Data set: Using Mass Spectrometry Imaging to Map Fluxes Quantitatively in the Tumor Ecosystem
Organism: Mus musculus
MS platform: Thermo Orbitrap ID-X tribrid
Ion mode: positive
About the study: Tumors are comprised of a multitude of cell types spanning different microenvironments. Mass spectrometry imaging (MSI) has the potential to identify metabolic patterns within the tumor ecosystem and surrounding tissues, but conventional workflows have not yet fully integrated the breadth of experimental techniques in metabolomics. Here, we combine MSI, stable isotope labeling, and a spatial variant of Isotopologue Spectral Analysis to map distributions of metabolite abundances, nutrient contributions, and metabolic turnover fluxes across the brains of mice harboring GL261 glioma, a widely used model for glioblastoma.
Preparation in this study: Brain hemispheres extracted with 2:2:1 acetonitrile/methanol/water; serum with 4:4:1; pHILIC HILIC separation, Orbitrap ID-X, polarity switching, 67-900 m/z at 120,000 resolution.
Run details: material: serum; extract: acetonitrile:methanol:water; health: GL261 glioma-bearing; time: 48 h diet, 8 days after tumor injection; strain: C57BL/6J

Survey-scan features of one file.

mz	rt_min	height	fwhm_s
115.061	4.73	1.7e5	13
188.070	4.77	1.5e7	6
104.071	4.77	3.8e6	11
188.070	4.84	2.1e7	8
205.097	4.84	9.6e6	13
118.065	4.84	2.6e6	13
144.081	4.84	1.7e6	13
159.092	4.84	7.6e5	13
170.060	4.84	7.1e5	13
132.081	4.84	7.1e5	13
117.057	4.84	2.9e5	13
91.054	4.84	2.6e5	13
115.054	4.84	2.0e5	13
143.073	4.84	2.0e5	13
146.060	4.91	2.4e6	8
115.050	4.91	3.5e5	11
177.044	4.94	2.1e6	32
179.041	4.94	2.1e6	32
181.038	4.94	6.6e5	32
72.081	4.94	5.1e5	6
88.064	4.94	2.6e5	30
232.044	4.94	1.7e5	30
186.222	4.94	1.7e5	19
133.061	4.98	2.9e6	6
115.050	5.01	7.5e6	8
122.096	5.01	6.4e6	23
133.061	5.01	4.8e6	6
90.055	5.01	2.4e6	8
713.067	5.01	1.9e6	32
130.086	5.01	1.8e6	11
338.050	5.01	1.7e6	15
711.070	5.01	1.6e6	32
340.047	5.01	1.4e6	15
116.070	5.01	1.4e6	8
116.054	5.01	1.3e6	8
285.047	5.01	1.2e6	15
134.064	5.01	9.3e5	8
117.057	5.01	8.4e5	8
336.053	5.01	8.4e5	15
717.061	5.01	8.4e5	32
287.044	5.01	7.2e5	15
709.073	5.01	7.1e5	32
283.050	5.01	6.8e5	15
118.060	5.01	6.2e5	8
342.044	5.01	5.5e5	15
135.067	5.01	4.9e5	6
84.081	5.01	4.6e5	8
136.071	5.01	4.2e5	8
719.058	5.01	3.6e5	32
119.064	5.01	2.6e5	8
446.054	5.01	2.3e5	11
289.041	5.01	2.2e5	15
393.051	5.01	2.1e5	8
444.057	5.01	2.1e5	8
707.076	5.01	2.0e5	23
391.054	5.01	2.0e5	8
155.043	5.01	1.9e5	8
137.074	5.01	1.7e5	8
72.081	5.05	9.3e6	8
290.160	5.05	4.2e5	8
160.097	5.05	2.6e5	13
212.095	5.08	2.9e6	11
119.090	5.08	1.5e6	13
235.165	5.08	6.2e5	6
118.088	5.08	2.0e5	11
72.081	5.12	1.1e7	8
194.084	5.12	2.2e5	13
116.071	5.15	4.1e7	11
118.086	5.15	2.3e7	13
70.065	5.15	5.4e6	6
117.074	5.15	4.3e6	6
169.036	5.15	1.9e6	11
163.054	5.15	2.4e5	15
144.982	5.19	2.7e6	6
120.102	5.19	8.3e5	13
227.175	5.19	3.0e5	58
116.073	5.19	2.9e5	13
168.069	5.19	2.6e5	21
116.068	5.19	2.2e5	11
147.047	5.19	1.9e5	8
231.134	5.19	1.9e5	8
144.982	5.26	4.4e6	6
70.065	5.26	2.5e6	9
117.074	5.26	2.1e6	15
393.329	5.26	1.9e5	45
171.113	5.30	9.7e5	58
146.081	5.30	7.7e5	9
100.076	5.30	6.4e5	21
233.915	5.30	3.8e5	30
225.196	5.30	2.9e5	17
123.080	5.30	2.4e5	77
276.144	5.30	2.2e5	9
170.092	5.33	6.6e6	11
162.112	5.33	5.1e6	13
229.155	5.33	6.1e5	13
126.103	5.33	3.0e5	11
95.060	5.33	3.0e5	13
172.206	5.33	2.0e5	28
109.076	5.33	1.7e5	11
122.096	5.37	4.5e6	9
91.054	5.40	1.5e6	6
84.081	5.40	4.1e5	11
162.112	5.44	4.6e7	11
189.123	5.44	1.4e6	11
102.091	5.44	2.8e5	11
103.039	5.44	2.1e5	11
165.055	5.47	3.6e6	11
91.054	5.47	3.5e6	13
118.065	5.47	1.8e6	15
95.049	5.47	1.3e6	13
147.044	5.47	1.2e6	13
162.109	5.47	4.0e5	11
162.108	5.47	2.8e5	13
121.065	5.47	1.8e5	11
182.081	5.51	1.2e7	15
136.076	5.51	5.9e6	11
123.044	5.51	2.1e6	11
204.123	5.51	2.7e5	8
160.133	5.54	4.7e7	13
161.137	5.54	4.0e6	13
146.118	5.54	2.9e6	11
119.049	5.54	2.0e6	15
101.060	5.54	3.5e5	11
144.982	5.58	4.6e6	19
174.185	5.58	3.4e6	24
146.980	5.58	2.1e6	39
166.053	5.58	3.7e5	11
144.102	5.58	3.6e5	11
121.966	5.58	3.1e5	36
122.096	5.62	4.8e6	32
104.071	5.65	2.3e6	9
158.190	5.65	1.7e5	21
229.118	5.72	7.6e5	24
175.108	5.72	6.3e5	9
204.123	5.72	1.6e5	9
104.071	5.76	1.9e6	9
286.140	5.80	4.8e5	13
234.077	5.83	2.8e5	13
120.066	5.91	7.0e5	7
198.097	5.91	2.7e5	11
90.055	5.91	2.0e5	11
102.055	5.98	1.8e6	6
120.066	6.05	9.0e6	13
102.055	6.05	2.4e6	11
74.060	6.05	1.7e6	13
245.080	6.05	2.9e5	11
495.110	6.05	2.0e5	11
108.011	6.08	4.6e5	15
501.066	6.08	3.5e5	13
126.022	6.12	1.9e7	15
251.037	6.12	1.4e6	13
174.087	6.12	3.1e5	13
376.051	6.12	3.0e5	13
132.066	6.15	4.7e6	8
229.118	6.15	9.1e5	26
86.060	6.15	5.4e5	10
148.004	6.15	2.2e5	19
188.103	6.15	1.9e5	10
258.110	6.19	1.7e7	8
261.120	6.19	9.4e6	8
122.096	6.19	5.7e6	36
259.113	6.19	5.7e6	8
260.117	6.19	3.8e6	8
144.982	6.19	2.8e6	41
130.159	6.19	1.6e6	21
102.128	6.19	1.5e6	34
104.107	6.19	8.5e5	8
230.096	6.19	6.5e5	10
308.091	6.19	5.1e5	10
124.087	6.19	4.9e5	43
241.129	6.19	3.2e5	8
168.069	6.19	2.7e5	8
202.180	6.19	2.4e5	17
309.094	6.19	2.1e5	8
184.073	6.19	2.0e5	8
198.097	6.19	1.8e5	8
133.080	6.22	2.2e7	6
90.055	6.22	9.5e6	6
114.066	6.22	1.7e6	6
132.067	6.22	1.1e6	10
132.082	6.22	3.3e5	17
132.083	6.22	1.8e5	17
132.077	6.26	1.2e8	8
90.055	6.26	9.9e6	8
122.097	6.26	3.5e6	12
93.065	6.26	2.1e5	15
114.066	6.29	2.8e6	11
133.074	6.29	2.0e6	11
132.079	6.29	2.0e6	17
132.079	6.29	1.3e6	15
132.081	6.29	6.6e5	10
132.080	6.29	5.5e5	15
115.050	6.29	2.5e5	15
87.055	6.29	2.4e5	13
132.077	6.33	1.8e8	15
133.080	6.33	2.9e7	11
90.055	6.33	1.3e7	11
122.096	6.33	3.8e6	8
135.087	6.33	2.6e6	11
263.146	6.33	2.6e5	10
148.060	6.36	1.4e6	13
149.064	6.36	3.6e5	13
150.067	6.36	2.4e5	11
144.175	6.40	3.0e5	27
130.050	6.43	3.8e6	6
84.044	6.43	1.1e6	6
131.053	6.43	1.0e6	6
190.119	6.43	8.0e5	11
170.092	6.43	2.4e5	9
191.122	6.43	2.2e5	11
132.077	6.47	1.8e7	6
83.060	6.47	1.7e5	13
122.096	6.50	7.0e6	19
144.982	6.50	3.7e6	9
86.051	6.50	1.6e6	9
130.050	6.54	3.4e7	9
147.076	6.54	3.3e7	6
131.053	6.54	1.0e7	6
148.080	6.54	1.0e7	11
84.044	6.54	8.0e6	6
133.060	6.54	3.3e6	9
150.086	6.54	3.1e6	6
85.048	6.54	2.1e6	9
101.071	6.54	1.3e6	9
212.095	6.54	1.2e6	26
151.090	6.54	9.3e5	9
162.076	6.54	8.5e5	13
169.058	6.54	8.3e5	11
92.037	6.54	7.6e5	108
184.073	6.54	6.5e5	15
79.042	6.54	6.2e5	24
282.120	6.54	6.2e5	9
293.145	6.54	5.2e5	9
170.092	6.54	4.8e5	33
81.045	6.54	4.2e5	119
87.054	6.54	3.5e5	9
144.066	6.54	3.5e5	13
102.055	6.54	3.3e5	9
102.074	6.54	3.2e5	9
170.062	6.54	3.1e5	9
168.069	6.54	2.9e5	9
227.175	6.54	2.9e5	11
295.152	6.54	2.3e5	9
103.078	6.54	2.3e5	9
132.102	6.54	2.3e5	9
371.315	6.54	2.3e5	9
294.149	6.54	2.2e5	9
171.065	6.54	2.1e5	9
88.058	6.54	1.9e5	9
191.040	6.54	1.9e5	11
171.149	6.54	1.8e5	11
114.091	6.54	1.7e5	433
233.915	6.54	1.7e5	13
235.913	6.54	1.7e5	11
147.076	6.61	1.0e7	17
102.128	6.61	1.8e6	33
156.077	6.61	1.0e6	15
86.051	6.61	8.1e5	11
110.071	6.61	6.9e5	13
84.044	6.65	1.8e6	7
144.982	6.69	2.3e6	24
176.103	6.72	4.8e5	11
98.984	6.72	3.3e5	11
104.071	6.72	2.4e5	29
144.982	6.76	1.9e6	9
118.061	6.80	4.4e5	7
201.984	6.80	2.3e5	13
156.077	6.83	3.2e6	13
110.071	6.83	2.2e6	15
83.060	6.83	5.3e5	22
93.045	6.83	2.6e5	22
107.053	6.83	1.7e5	13
95.060	6.83	1.7e5	37
118.061	6.87	1.4e6	9
106.050	6.87	9.4e5	11
119.065	6.87	3.7e5	11
276.119	6.87	2.6e5	11
277.122	6.87	1.8e5	11
278.126	6.87	1.8e5	11
122.097	6.91	3.7e6	11
122.096	6.98	3.8e6	15
198.085	6.98	7.4e5	9
199.088	6.98	2.8e5	9
179.113	6.98	2.4e5	7
159.076	7.02	4.4e6	13
176.103	7.02	4.0e6	13
160.080	7.02	1.6e6	13
177.106	7.02	1.5e6	13
161.083	7.02	5.9e5	11
113.071	7.02	5.8e5	13
178.110	7.02	5.2e5	11
70.065	7.02	4.0e5	13
162.086	7.02	2.8e5	13
115.087	7.02	2.1e5	13
263.013	7.02	2.0e5	9
114.074	7.02	1.8e5	13
116.071	7.02	1.7e5	13
241.031	7.05	1.7e6	13
212.043	7.05	1.7e5	9
88.112	7.09	9.6e5	22
130.159	7.09	9.3e5	22
336.894	7.20	1.9e5	13
88.112	7.27	1.1e6	11
130.159	7.27	1.0e6	42
88.112	7.38	1.2e6	20
110.071	7.46	1.5e6	13
88.112	7.61	9.9e5	9
110.071	7.72	1.8e6	9
102.128	7.72	1.0e6	27
158.154	7.72	2.0e5	147
146.980	7.75	8.8e5	249
110.071	7.79	1.8e6	9
83.060	7.79	3.7e5	49
93.045	7.79	2.1e5	42
156.077	7.83	2.9e6	42
427.095	7.83	4.1e5	13
110.071	7.86	1.8e6	9
106.086	7.90	1.2e6	7
106.086	7.94	1.8e6	9
106.086	8.05	4.1e6	11
88.076	8.05	6.6e5	16
106.086	8.12	4.0e6	18
144.982	8.12	1.6e6	13
122.096	8.16	3.1e6	24
236.938	8.20	1.9e5	192
176.971	8.30	1.1e7	43
158.961	8.30	1.1e6	35
193.998	8.30	9.7e5	13
98.984	8.30	4.0e5	35
352.935	8.38	3.4e6	43
122.096	8.41	2.9e6	55
528.899	8.41	4.2e5	55
704.863	8.45	1.8e5	64
122.096	8.48	2.8e6	11
88.112	8.52	9.9e5	24
102.128	8.52	9.6e5	19
102.128	8.66	7.7e5	35
74.096	8.88	2.9e5	145
104.107	9.11	5.0e5	7
88.112	9.18	7.8e5	13
105.110	9.22	7.7e5	7
122.096	9.29	2.5e6	13
104.107	9.33	3.0e7	7
88.112	9.33	5.7e5	57
104.104	9.40	2.3e5	13
104.107	9.44	4.6e7	17
105.110	9.47	3.8e6	22
122.096	9.47	2.4e6	22
157.097	9.47	6.7e5	15
104.107	9.58	2.3e7	15
104.107	9.65	1.3e7	9
109.076	9.65	1.7e5	22
104.107	9.69	8.2e6	7
92.037	9.69	2.7e5	189
122.096	9.84	2.4e6	26
203.150	9.95	8.0e5	16
104.107	9.98	7.9e5	16
122.097	10.02	2.2e6	9
189.160	10.21	2.7e5	16
122.096	10.36	2.1e6	47
144.982	10.58	1.5e6	58
124.087	10.58	2.3e5	344
116.071	10.62	5.3e5	16
133.097	10.62	4.9e5	16
198.953	10.84	3.9e5	212
122.096	10.95	1.9e6	16
144.982	11.06	1.5e6	18
122.096	11.13	1.8e6	16
144.982	11.13	1.5e6	16
137.071	11.21	7.1e5	22
147.113	11.21	5.4e5	7
84.081	11.25	4.7e5	7
84.081	11.32	2.2e6	9
130.086	11.36	3.3e6	11
212.095	11.36	1.6e6	22
147.113	11.39	5.8e6	13
148.116	11.39	3.7e5	15
84.081	11.43	2.2e6	9
122.096	11.58	1.8e6	22
144.982	11.58	1.5e6	60
175.119	11.58	3.1e5	7
175.119	11.80	5.3e6	15
176.122	11.80	1.4e6	15
122.096	12.06	1.5e6	11
146.980	12.39	6.0e5	40
122.096	12.43	1.5e6	31
144.982	12.54	1.3e6	40
176.971	12.61	3.9e6	87
160.076	12.65	1.5e6	29
122.096	12.87	1.3e6	18
122.097	13.06	1.2e6	18
144.982	13.36	1.3e6	25
146.980	13.36	6.2e5	38
212.095	13.40	5.2e5	87
374.917	13.47	1.9e5	125
144.982	13.51	1.2e6	9
396.899	13.51	1.7e5	13
198.953	13.54	6.9e5	111
128.953	13.54	2.8e5	9
122.096	13.58	1.0e6	13
